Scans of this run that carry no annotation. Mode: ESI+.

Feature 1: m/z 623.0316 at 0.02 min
289.9319 6
290.9169 5
331.9438 11
351.9518 9
373.9553 4
393.9638 21
395.9603 4
413.9709 14
415.9673 14
455.9822 18
457.9782 6
475.9891 21
477.9852 39
540.0043 100
541.0054 8
558.0151 33
623.0314 94

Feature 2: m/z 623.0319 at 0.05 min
287.9355 4
289.9312 6
291.9266 4
331.9441 11
333.9406 4
351.9507 9
393.9637 24
413.9709 14
415.9662 13
455.9830 19
457.9790 6
475.9900 22
477.9854 39
540.0040 98
541.0070 8
558.0153 32
623.0317 100

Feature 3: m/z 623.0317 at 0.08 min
269.9244 4
289.9318 7
290.9155 4
331.9448 11
351.9509 10
373.9561 4
393.9646 20
413.9701 15
415.9671 14
455.9816 22
457.9800 6
475.9896 22
477.9857 37
540.0037 100
541.0057 12
558.0150 32
623.0317 90

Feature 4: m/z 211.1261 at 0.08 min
70.0312 41
72.0096 5
72.0456 5
86.0653 22
98.0301 44
104.9839 14
110.0312 6
111.9989 11
114.0638 38
116.9850 10
122.9980 20
127.0588 16
130.9753 11
135.0000 19
137.0120 5
138.1037 75
146.9990 7
153.0431 7
154.0502 100
155.1312 13
164.9623 6
166.0988 8
167.1326 5
174.9664 6
183.1294 47
194.1010 8
194.9751 6
211.1256 69

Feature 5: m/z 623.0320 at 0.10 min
289.9315 6
290.9153 4
291.9257 4
331.9444 11
351.9499 9
353.9464 5
373.9568 4
393.9638 22
413.9707 13
415.9666 15
455.9832 19
457.9795 6
475.9903 23
477.9851 38
540.0039 100
541.0073 9
558.0150 34
623.0316 97

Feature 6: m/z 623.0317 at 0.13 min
125.9641 4
269.9239 5
289.9317 8
290.9154 4
291.9265 4
331.9451 11
333.9393 4
351.9510 9
353.9462 4
373.9556 5
393.9641 21
413.9712 13
415.9667 15
455.9822 18
457.9785 6
475.9901 21
477.9853 43
540.0040 100
541.0073 9
558.0149 29
623.0317 100

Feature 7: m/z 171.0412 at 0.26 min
106.0361 7
124.0487 9
134.0347 100
135.0383 14
152.0469 17

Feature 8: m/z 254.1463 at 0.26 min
70.0307 4
98.0301 11
125.0446 21
167.0962 37
194.1096 11
195.0936 100
196.0969 8
254.1465 10

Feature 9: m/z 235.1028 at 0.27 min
70.0302 5
82.0199 9
83.0281 4
110.0426 100
121.0122 4
146.0360 8
154.0503 4
162.0805 13
166.0388 5
207.1067 8
217.0914 8
235.1026 48

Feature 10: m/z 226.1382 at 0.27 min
70.0304 14
84.0491 14
98.0299 7
112.0475 7
125.0443 100
126.0478 5
141.0780 4
153.0422 10
154.0508 52
181.1136 16
209.1101 91
210.1119 5
226.1383 8

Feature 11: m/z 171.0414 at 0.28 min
96.0500 4
106.0361 9
124.0486 10
134.0346 100
135.0379 16
152.0469 18
171.0403 5

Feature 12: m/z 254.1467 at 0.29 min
70.0309 4
98.0301 11
125.0443 23
167.0962 39
194.1087 10
195.0936 100
196.0962 6
254.1465 7

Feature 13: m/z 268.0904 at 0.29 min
130.9757 21
136.0368 100
137.0379 5
148.9884 13
167.0005 6
176.9870 6

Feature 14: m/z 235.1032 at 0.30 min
82.0211 11
83.0277 10
110.0427 100
112.0005 6
121.0126 7
125.0454 6
128.0242 7
130.9760 11
146.0350 47
148.9838 5
154.0521 5
162.0809 9
164.9623 9
207.1050 6
217.0920 6
235.1021 44

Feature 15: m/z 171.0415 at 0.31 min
70.0295 8
81.0252 4
106.0365 9
124.0487 9
134.0348 100
135.0383 14
152.0472 21
171.0419 8

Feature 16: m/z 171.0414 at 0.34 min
106.0364 8
123.0410 4
124.0486 8
134.0346 100
135.0379 14
152.0473 19

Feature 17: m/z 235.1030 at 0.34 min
70.0304 6
82.0200 8
83.0276 5
93.0139 8
110.0428 100
111.0451 4
121.0119 4
146.0358 8
154.0506 5
162.0802 15
166.0390 4
207.1053 8
217.0907 9
235.1028 50

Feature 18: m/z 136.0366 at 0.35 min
91.0237 16
91.9937 22
94.0100 5
119.0083 100
120.0117 8
136.0360 50

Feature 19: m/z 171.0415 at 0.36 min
70.0313 29
80.0174 4
96.0510 10
98.0315 13
106.0367 9
107.0395 7
108.0130 5
123.0429 6
134.0349 100
135.0382 11
146.0346 13
152.0469 31
169.0753 6
171.0385 8

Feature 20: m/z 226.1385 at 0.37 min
70.0308 12
84.0486 13
112.0482 11
125.0444 100
153.0417 10
154.0505 49
181.1132 18
209.1104 87
210.1130 8
226.1381 7

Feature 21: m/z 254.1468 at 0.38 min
98.0297 11
125.0443 22
166.1124 6
167.0962 43
194.1097 19
195.0936 100
196.0969 6
254.1471 12

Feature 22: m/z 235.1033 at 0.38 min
70.0306 6
72.9033 4
83.0276 5
83.9823 5
84.0469 4
92.9896 7
110.0426 39
118.0365 7
128.0230 22
130.0391 4
130.9756 7
146.0363 100
148.9893 6
162.0793 6
164.9629 5
187.0072 5
235.1035 26

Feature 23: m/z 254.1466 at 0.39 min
70.0306 4
98.0301 13
122.0692 4
125.0447 24
166.1115 5
167.0963 46
194.1096 16
195.0938 100
196.0968 8
254.1464 11

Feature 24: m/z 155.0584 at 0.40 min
70.0307 86
82.0326 42
85.0077 13
92.9896 17
98.0306 6
99.0628 10
108.0396 6
110.0301 6
111.9999 9
121.0063 5
124.0382 7
124.9951 8
127.0599 43
130.0403 13
153.0422 6
155.0586 100

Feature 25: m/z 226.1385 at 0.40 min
70.0311 15
84.0479 18
99.0615 12
112.0467 8
124.9917 6
125.0444 100
126.0475 5
127.0612 4
136.0864 4
138.1028 6
153.0418 6
154.0511 51
181.0751 5
181.1136 14
183.1295 7
209.1103 92
210.1126 4
211.1280 12
226.1362 5

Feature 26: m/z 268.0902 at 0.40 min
112.9636 4
130.9758 37
136.0366 100
148.9885 31
167.0011 17
176.9862 11
194.9963 9

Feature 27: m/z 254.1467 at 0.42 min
98.0301 12
122.0696 4
125.0444 23
167.0960 42
194.1099 11
195.0936 100
196.0967 7
254.1466 9

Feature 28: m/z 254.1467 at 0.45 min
98.0302 10
125.0444 23
167.0961 32
194.1095 7
195.0936 100
196.0971 8
254.1462 8

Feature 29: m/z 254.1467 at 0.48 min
98.0299 8
125.0446 18
167.0961 29
194.1098 4
195.0937 100
196.0966 8
254.1461 8

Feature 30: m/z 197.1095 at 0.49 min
70.0305 46
72.0464 12
92.9886 11
98.0304 40
100.0463 10
109.0477 9
121.0056 5
124.0845 48
125.0464 17
130.9749 9
133.0534 7
135.0646 8
137.0488 9
141.1145 18
145.0529 7
148.9857 5
150.0708 6
153.0432 15
153.0778 17
154.0497 100
155.0534 11
163.0641 10
169.1105 12
170.1126 6
180.0877 5
195.0952 10
197.1104 47

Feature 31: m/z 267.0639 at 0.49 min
84.9269 4
110.0407 5
112.9625 7
120.0541 14
130.9758 100
136.0371 10
148.9885 62
167.0001 28
176.0331 7
176.9857 25
183.1286 5
194.9990 15
203.0597 6
211.1270 11
267.0640 7

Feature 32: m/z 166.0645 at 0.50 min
77.0052 5
79.0209 6
91.0231 11
93.0391 8
103.0247 89
104.0281 5
120.0537 100
121.0568 7

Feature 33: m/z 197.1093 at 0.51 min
70.0307 55
72.0483 13
92.9882 11
98.0305 33
103.0239 5
107.0314 13
109.0470 12
112.0017 7
121.0475 10
122.0576 9
124.0847 33
125.0442 11
126.0558 10
127.0597 5
130.9770 17
133.0490 16
135.0674 7
137.0441 8
141.1145 19
153.0413 17
154.0503 100
155.0596 9
169.0760 15
169.1122 42
180.0802 10
181.0784 6
197.1097 37

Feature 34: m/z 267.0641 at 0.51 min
98.9452 7
110.0434 8
112.9622 6
120.0547 20
130.9760 100
136.0495 6
148.9883 79
167.0016 27
176.0338 5
176.9866 44
183.1324 5
194.9975 14
203.0604 8
211.1230 9
267.0638 9

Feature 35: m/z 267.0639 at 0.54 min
100.9619 5
107.0212 6
110.0426 8
112.9628 9
120.0537 18
130.9755 100
148.9884 68
167.0014 31
176.0340 5
176.9874 35
183.1305 11
194.9990 8
203.0618 8
211.1244 14
267.0657 9

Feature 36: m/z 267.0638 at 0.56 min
86.0640 4
98.0298 7
98.9454 8
100.0454 5
100.9605 5
110.0435 5
112.9645 15
118.9742 5
120.0550 9
130.9761 100
134.9718 4
136.0495 5
148.9880 57
167.0019 29
176.0339 6
176.9859 27
183.1311 8
194.9979 15
203.0598 6
211.1255 13
267.0632 7

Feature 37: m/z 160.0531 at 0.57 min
83.9824 7
92.9891 16
103.0239 5
111.9999 8
112.9637 5
115.0259 26
117.0299 24
118.0368 7
130.0397 100
131.0433 11
132.0549 35
142.0403 13
143.0491 25
148.9883 5
160.0530 42

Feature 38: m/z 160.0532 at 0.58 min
83.9834 8
92.9894 14
103.0255 6
112.9625 6
115.0263 25
117.0297 21
130.0390 100
130.9751 7
131.0434 10
132.0548 26
142.0405 9
143.0486 33
158.0359 5
160.0531 44

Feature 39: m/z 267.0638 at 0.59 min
70.0319 7
98.0299 8
98.9455 5
110.0408 7
112.9625 8
120.0545 7
130.9758 100
136.0490 5
138.1012 5
141.0778 8
148.9889 65
166.0998 4
167.0009 30
176.9866 35
183.1289 19
185.0138 6
194.9983 16
211.1250 27

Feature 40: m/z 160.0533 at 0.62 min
82.9470 5
83.9816 7
92.9900 15
112.0020 6
115.0264 22
117.0301 23
121.0084 4
130.0395 100
130.9744 4
131.0432 11
132.0543 18
142.0420 4
143.0477 20
158.0386 4
160.0536 35

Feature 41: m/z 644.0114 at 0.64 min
136.0377 4
152.0343 8
199.0878 6
227.0880 9
234.0911 6
240.0358 4
302.0929 4
328.1369 9
460.2017 15
461.2151 4
622.0344 7
644.0112 100

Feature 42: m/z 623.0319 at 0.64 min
269.9230 4
289.9320 7
290.9165 5
331.9442 12
351.9512 7
353.9484 5
373.9572 5
393.9637 24
413.9708 14
415.9669 14
455.9835 21
457.9783 6
475.9897 23
477.9848 40
540.0037 100
541.0074 9
558.0150 32
559.0168 4
623.0316 95

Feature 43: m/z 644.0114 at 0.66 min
136.0354 5
152.0382 5
227.0889 13
328.1434 5
460.2022 15
622.0395 4
644.0096 100

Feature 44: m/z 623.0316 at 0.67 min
289.9308 7
290.9156 4
331.9446 12
333.9414 4
351.9511 10
353.9450 4
393.9639 22
395.9596 4
413.9710 14
415.9660 13
455.9838 19
457.9796 6
475.9898 21
477.9856 37
540.0042 100
541.0046 9
558.0150 33
623.0314 97

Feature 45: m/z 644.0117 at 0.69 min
126.0284 4
136.0367 10
152.0361 5
187.0901 5
205.0233 4
227.0863 13
234.0951 13
328.1413 4
460.1976 11
622.0276 6
644.0104 100

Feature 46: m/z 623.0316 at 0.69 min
125.9645 4
287.9362 5
289.9312 7
290.9152 5
291.9271 4
331.9422 12
351.9519 8
353.9469 4
373.9570 4
393.9635 21
395.9612 4
413.9713 15
415.9664 12
455.9821 21
457.9771 5
475.9888 21
477.9853 36
478.9844 4
540.0040 100
541.0062 9
558.0155 30
623.0309 93

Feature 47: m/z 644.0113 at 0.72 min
136.0373 4
199.0900 6
227.0872 7
234.0929 8
460.2062 4
461.2035 4
622.0179 11
644.0121 100

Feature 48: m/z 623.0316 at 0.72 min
289.9299 7
331.9429 11
351.9501 8
393.9631 23
413.9709 14
415.9672 13
455.9832 18
457.9802 6
475.9899 22
477.9854 39
478.9825 4
540.0038 100
541.0067 10
558.0156 36
623.0316 93

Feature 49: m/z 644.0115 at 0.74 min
152.0332 7
189.0635 10
217.0719 5
227.0871 11
234.0928 6
302.0913 5
328.1416 5
460.1983 13
622.0232 6
644.0098 100

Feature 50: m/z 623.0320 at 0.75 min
289.9308 6
290.9157 4
291.9265 4
329.9482 5
331.9442 14
333.9403 4
351.9514 9
353.9465 5
373.9582 5
393.9628 22
395.9594 4
413.9706 14
415.9666 13
455.9840 20
457.9777 6
475.9908 23
477.9861 41
540.0037 100
541.0072 9
558.0152 32
623.0319 98

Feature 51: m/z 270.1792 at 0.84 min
70.0298 4
86.0643 10
98.0300 27
98.9459 5
112.9619 8
113.0796 5
130.9757 61
131.9798 5
138.1025 14
141.0777 12
148.9887 47
165.1184 6
166.1010 16
167.0014 20
176.9859 16
183.1287 76
184.1316 14
194.9973 14
211.1264 100
212.1306 12
270.1786 21

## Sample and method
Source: Staphylococcus sp.
MS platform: impact HD
Preparation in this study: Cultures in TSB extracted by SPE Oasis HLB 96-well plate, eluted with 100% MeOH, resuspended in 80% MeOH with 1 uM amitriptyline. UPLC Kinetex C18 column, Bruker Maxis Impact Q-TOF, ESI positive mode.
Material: culture extract of skin isolate
Setting: human skin isolate
Extract: SPE HLB, 100% MeOH elution
Medium: TSB
Dataset: Human Skin Microbiome Isolates
Keywords: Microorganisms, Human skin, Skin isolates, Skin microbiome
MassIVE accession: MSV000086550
